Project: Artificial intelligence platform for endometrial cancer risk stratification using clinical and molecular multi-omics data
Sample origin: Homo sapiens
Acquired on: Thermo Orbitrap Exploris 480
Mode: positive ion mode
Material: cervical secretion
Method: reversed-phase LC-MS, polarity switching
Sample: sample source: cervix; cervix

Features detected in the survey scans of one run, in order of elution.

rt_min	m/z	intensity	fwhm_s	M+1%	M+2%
8.94	103.095	1.1e6	68	-	-
8.95	490.329	3.6e6	3	-	-
8.95	337.274	1.4e6	10	-	-
8.95	239.149	1.2e6	5	-	-
8.95	300.290	1.2e6	3	-	-
8.95	132.132	7.0e5	5	-	-
8.96	557.413	4.7e6	3	60	-
8.96	774.594	2.6e6	3	51	-
8.96	990.182	1.6e6	4	-	-
8.96	1096.792	1.2e6	4	-	-
8.96	683.568	1.0e6	10	-	-
8.96	104.135	6.2e5	9	-	-
8.97	816.622	3.1e6	28	-	-
8.97	371.101	2.8e6	3	-	-
8.97	967.665	2.6e6	3	112	-
8.97	355.070	2.5e6	3	-	-
8.97	479.394	1.7e6	3	-	-
8.97	240.269	1.5e6	3	-	-
8.98	535.401	3.1e6	4	86	-
9.00	945.652	3.3e6	5	81	-
9.00	730.568	2.5e6	3	-	-
9.00	341.305	1.3e6	3	-	-
9.00	83.060	9.7e5	26	-	-
9.01	923.638	5.1e6	3	93	-
9.01	546.353	3.1e6	3	27	-
9.01	1047.734	1.6e6	4	-	-
9.01	195.123	7.1e5	4	-	-
9.01	876.688	5.9e5	5	-	-
9.02	354.337	3.3e6	4	-	-
9.02	513.387	2.7e6	3	55	-
9.02	336.326	2.2e6	4	-	-
9.02	435.368	1.8e6	3	-	-
9.02	1008.738	1.8e6	3	63	-
9.03	901.625	5.0e6	4	118	-
9.03	686.542	2.5e6	3	-	-
9.04	511.520	4.7e6	3	-	-
9.04	550.387	3.7e6	4	36	-
9.04	314.305	2.4e6	3	-	-
9.04	491.374	2.0e6	3	-	-
9.04	368.425	6.2e5	5	-	-
